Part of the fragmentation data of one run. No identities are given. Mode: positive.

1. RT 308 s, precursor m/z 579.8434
DOMINANT (above 50% of base peak): m/z 133.085	144.076	177.112	221.139
INTERMEDIATE (10-50%): m/z 102.067	124.080	131.073	146.097	155.097	164.105	166.088	168.115	188.106	210.114	215.180	242.148	311.201	323.696	324.200	353.888	362.889	367.231	379.247	393.248	400.250	400.918	401.250	406.259	428.944	429.939	438.242

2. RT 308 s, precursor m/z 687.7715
DOMINANT (above 50% of base peak): m/z 242.153	255.158	310.695	355.891	392.909	393.246	401.249	429.935	438.275	447.277	475.295	475.970	482.976	483.313	511.661	511.997	512.323	521.330	549.339
INTERMEDIATE (10-50%): m/z 112.075	150.094	323.700	353.220	364.225	364.902	383.905	420.929	438.942	446.942	483.968	484.304	490.302	511.325	512.986	521.660	549.681

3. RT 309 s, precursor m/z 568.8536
DOMINANT (above 50% of base peak): m/z 133.085	144.076	177.113
INTERMEDIATE (10-50%): m/z 102.066	111.074	117.094	120.081	124.079	127.100	146.092	147.100	155.098	157.186	178.118	187.087	188.109	221.137	246.146	247.120	255.181	272.171	288.148	303.138	313.067	321.180	343.163	370.984	373.945	390.229	412.503	463.241	503.275	507.220	514.882	525.286	567.352

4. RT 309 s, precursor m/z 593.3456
DOMINANT (above 50% of base peak): m/z 133.086	177.113
INTERMEDIATE (10-50%): m/z 102.068	124.082	144.078	155.097	166.089	188.101	221.138
MINOR (below 10%): m/z 117.090	131.070	134.089	135.098	146.094	175.096	178.116	199.125	210.113	243.123	265.164	287.148	299.810	303.135	309.195	347.163	375.194	391.198	479.246	481.264	567.305

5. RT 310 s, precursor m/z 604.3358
DOMINANT (above 50% of base peak): m/z 604.336
MINOR (below 10%): m/z 131.068	133.087	144.077	166.091	177.112	178.116	188.103	199.093	210.113	221.139	232.129	233.067	251.071	259.110	287.150	347.169	463.255	479.245	579.823	601.322	601.832

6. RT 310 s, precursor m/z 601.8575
DOMINANT (above 50% of base peak): m/z 133.086	144.077	166.090	177.112
INTERMEDIATE (10-50%): m/z 124.078	167.096	188.102	210.118	221.138	254.150	283.174
MINOR (below 10%): m/z 131.070	134.088	175.096	232.129	233.070	391.192	435.223	463.256

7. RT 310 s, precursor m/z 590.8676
DOMINANT (above 50% of base peak): m/z 133.086	177.112
INTERMEDIATE (10-50%): m/z 102.067	131.070	134.088	144.078	146.093	155.100	166.090	221.138
MINOR (below 10%): m/z 111.071	113.059	122.063	124.080	175.103	177.141	178.116	179.125	188.104	199.094	199.127	239.149	265.162	305.153	309.193	331.170	347.171	349.183	391.187	393.216	419.228	437.250	551.299	589.302

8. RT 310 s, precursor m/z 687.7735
DOMINANT (above 50% of base peak): m/z 164.107	364.234	379.236	392.911	401.252	421.757	429.938	438.274	483.310	511.332	511.663	512.322	521.328
INTERMEDIATE (10-50%): m/z 112.075	138.092	190.119	255.160	297.687	310.692	353.223	355.892	366.227	366.731	430.270	434.771	439.279	466.964	467.294	475.965	482.976	483.973	484.307	490.813	511.999	521.658	540.018

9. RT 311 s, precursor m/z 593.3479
DOMINANT (above 50% of base peak): m/z 133.086	177.112
INTERMEDIATE (10-50%): m/z 102.069	124.082	131.069	144.077	155.100	166.089	178.118	199.117	210.120	221.139	287.146
MINOR (below 10%): m/z 89.060	111.072	120.081	134.089	145.081	146.096	195.125	265.164	305.160	329.150	331.228	347.166	375.204	393.214	419.226	435.215	479.253	551.307	567.296

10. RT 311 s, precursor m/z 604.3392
DOMINANT (above 50% of base peak): m/z 604.338
INTERMEDIATE (10-50%): m/z 133.086	144.077
MINOR (below 10%): m/z 102.067	124.080	131.070	155.097	166.091	175.097	177.112	178.116	188.101	199.092	210.121	218.096	221.135	222.144	232.128	245.115	331.172	375.205	391.195	537.702	601.328	601.825	602.336

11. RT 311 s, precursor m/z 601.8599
DOMINANT (above 50% of base peak): m/z 133.087	144.076	166.088	177.112
INTERMEDIATE (10-50%): m/z 122.067	124.082	188.104	210.115	221.140	243.118	523.281
MINOR (below 10%): m/z 102.069	117.090	131.069	155.099	199.095	199.127	245.111	303.177	353.228	451.982	463.263	569.309	579.316

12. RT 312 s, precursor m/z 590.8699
DOMINANT (above 50% of base peak): m/z 133.085	144.077	177.112
INTERMEDIATE (10-50%): m/z 124.078	131.071	134.088	146.093	166.090	188.098	221.140	243.124
MINOR (below 10%): m/z 102.066	111.073	117.085	120.080	175.098	187.098	199.121	203.106	210.063	210.114	257.129	283.180	309.203	336.850	377.218	419.255	435.221	479.252	491.940	499.965	523.273	551.315	577.303	589.300

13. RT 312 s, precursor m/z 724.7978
DOMINANT (above 50% of base peak): m/z 355.891	379.238	392.909	401.253	438.276	475.296	483.969	520.005	521.001	521.331	548.354	549.026
INTERMEDIATE (10-50%): m/z 138.090	150.089	164.108	190.126	297.689	310.693	366.229	383.909	421.276	429.937	430.272	434.772	438.940	446.937	466.960	512.322	512.660	520.337	520.666	548.686	558.028	558.342	558.696	718.798

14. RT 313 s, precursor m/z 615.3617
DOMINANT (above 50% of base peak): m/z 133.086	177.114
INTERMEDIATE (10-50%): m/z 102.068	134.089	144.078	166.090	188.105	221.138	437.282	523.281	613.337
MINOR (below 10%): m/z 89.060	131.074	146.094	155.100	164.109	190.124	199.097	232.127	242.156	255.163	265.164	297.687	310.695	323.702	331.172	366.228	375.199	395.756	401.249	438.278	446.943	447.278	465.980	475.296	479.259

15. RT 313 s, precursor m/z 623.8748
DOMINANT (above 50% of base peak): m/z 622.034
INTERMEDIATE (10-50%): m/z 133.087	144.077	166.091	177.113	540.009
MINOR (below 10%): m/z 188.102	221.139	393.976	415.977	477.989	558.020

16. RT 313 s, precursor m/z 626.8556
DOMINANT (above 50% of base peak): m/z 626.857
MINOR (below 10%): m/z 133.086	144.077	166.090	175.097	177.113	178.115	188.103	210.115	221.138	262.128	265.171	283.180	309.190	331.182	451.937	463.250	479.247	568.306	570.322	623.049	623.342	623.843	624.035	624.352	624.847

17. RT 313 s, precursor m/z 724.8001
DOMINANT (above 50% of base peak): m/z 310.692	392.915	401.254	429.940	438.279	466.962	475.298	504.312	512.322	520.002	520.330	548.358	548.687	549.680
INTERMEDIATE (10-50%): m/z 150.092	176.110	297.690	336.702	353.218	366.734	383.905	420.935	421.769	430.270	434.773	435.276	446.945	447.778	483.971	484.305	512.664	520.997	521.335	549.024	549.354	558.016

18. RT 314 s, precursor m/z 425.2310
DOMINANT (above 50% of base peak): m/z 133.087	138.033	189.046	196.086	233.070	277.098	423.224
INTERMEDIATE (10-50%): m/z 100.990	139.053	144.078	147.037	149.014	152.062	160.045	177.114	181.041	182.060	205.019	207.054	218.098	234.075	240.115	251.083	259.086	284.141	303.119	321.124	425.235

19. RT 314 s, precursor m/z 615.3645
DOMINANT (above 50% of base peak): m/z 133.087	144.078	177.114
INTERMEDIATE (10-50%): m/z 102.068	122.066	124.080	134.090	166.092	188.105	210.117	221.142	242.151	255.161	310.699	323.708	364.235	401.250	437.288
MINOR (below 10%): m/z 113.058	146.095	155.100	175.100	178.115	243.124	297.683	298.189	302.114	305.163	366.235	375.202	379.235	419.224	567.303	569.315	595.332	611.334

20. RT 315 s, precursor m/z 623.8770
DOMINANT (above 50% of base peak): m/z 622.037
INTERMEDIATE (10-50%): m/z 133.087	177.113	540.010
MINOR (below 10%): m/z 144.077	166.092	188.104	221.141	351.963	413.979	475.999	477.991	558.024

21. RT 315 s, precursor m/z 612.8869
DOMINANT (above 50% of base peak): m/z 133.087	177.114
INTERMEDIATE (10-50%): m/z 102.069	131.072	134.090	144.079	155.101	166.090	221.140	353.217	401.254	468.257	593.345
MINOR (below 10%): m/z 120.082	124.081	146.094	146.117	157.110	178.115	188.105	219.126	222.145	310.698	328.218	335.901	355.896	438.942	466.967	593.314	594.339

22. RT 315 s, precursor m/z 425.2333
DOMINANT (above 50% of base peak): m/z 133.088	177.116	233.070	423.227
INTERMEDIATE (10-50%): m/z 111.044	124.083	131.073	138.036	144.080	145.015	146.092	147.038	166.088	189.046	199.096	204.066	205.020	207.057	218.103	221.137	222.033	251.086	262.128	271.124	277.098	278.108	321.126	409.192	409.232

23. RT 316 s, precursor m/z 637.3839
DOMINANT (above 50% of base peak): m/z 133.088	144.080	177.115
INTERMEDIATE (10-50%): m/z 102.069	124.084	134.091	155.104	166.093	178.120	188.107	221.142
MINOR (below 10%): m/z 111.073	113.064	117.092	122.065	135.102	146.096	168.107	175.102	199.128	210.121	222.149	265.170	283.179	287.154	303.147	310.200	331.183	435.227	437.248	479.252	551.314	569.315

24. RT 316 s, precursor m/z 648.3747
DOMINANT (above 50% of base peak): m/z 648.376
MINOR (below 10%): m/z 122.065	133.088	134.090	144.079	145.085	166.093	175.102	177.115	178.118	188.106	210.122	221.142	265.167	355.901	364.238	375.209	435.284	447.784	474.317	475.308	645.367	645.870	646.372

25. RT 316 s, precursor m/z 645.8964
DOMINANT (above 50% of base peak): m/z 133.089	144.080	166.093	177.115
INTERMEDIATE (10-50%): m/z 122.066	188.106	210.119	221.142
MINOR (below 10%): m/z 102.070	117.092	124.083	134.092	155.101	175.101	178.120	199.097	232.132	265.168	287.151	331.180	375.210	435.222	568.319

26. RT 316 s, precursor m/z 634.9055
DOMINANT (above 50% of base peak): m/z 133.089	177.115
INTERMEDIATE (10-50%): m/z 102.069	124.083	144.080	155.101	166.094	188.106	221.142
MINOR (below 10%): m/z 89.061	117.093	122.064	131.074	134.090	146.097	159.102	175.099	178.118	199.128	210.118	219.128	222.144	265.171	309.195	331.180	419.228	479.258	510.230	523.283	551.317	567.309

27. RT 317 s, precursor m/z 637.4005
DOMINANT (above 50% of base peak): m/z 133.092	144.083	177.120
INTERMEDIATE (10-50%): m/z 102.072	124.087	134.096	146.099	155.106	166.097	188.111	221.147
MINOR (below 10%): m/z 122.070	145.088	178.123	199.101	199.135	210.125	265.175	283.188	287.160	305.175	327.219	331.186	375.214	437.252	463.268	480.276	481.282	507.302	510.248	525.313	569.343	613.377

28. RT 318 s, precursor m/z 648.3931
DOMINANT (above 50% of base peak): m/z 648.393
INTERMEDIATE (10-50%): m/z 133.092	177.120
MINOR (below 10%): m/z 102.073	112.082	124.085	134.097	144.083	146.099	166.097	175.104	188.112	210.126	221.150	232.139	265.178	309.204	355.907	366.239	375.213	392.931	445.972	474.996	512.341	595.345	645.381	645.891	646.383	646.891

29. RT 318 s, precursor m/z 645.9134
DOMINANT (above 50% of base peak): m/z 133.092	177.119
INTERMEDIATE (10-50%): m/z 102.071	124.084	144.083	155.104	166.097	175.104	188.112	210.124	221.147
MINOR (below 10%): m/z 120.085	134.096	146.098	199.102	243.131	262.141	265.181	309.199	375.214	569.341

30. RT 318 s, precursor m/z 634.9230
DOMINANT (above 50% of base peak): m/z 133.091	177.120
INTERMEDIATE (10-50%): m/z 102.073	124.084	144.083	155.106	166.095	188.110	221.148
MINOR (below 10%): m/z 113.060	117.100	131.074	134.094	146.101	171.118	175.101	178.126	195.129	199.133	210.120	229.164	243.131	265.178	270.190	283.190	287.164	305.173	313.184	327.211	349.197	375.223	419.246	479.263	510.243	512.257

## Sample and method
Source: Homo sapiens
Instrument: maXis
Study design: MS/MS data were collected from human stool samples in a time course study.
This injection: method: maXis instrument, MS/MS; material: stool
Study: Human Stool Study from Human Stool
Accession: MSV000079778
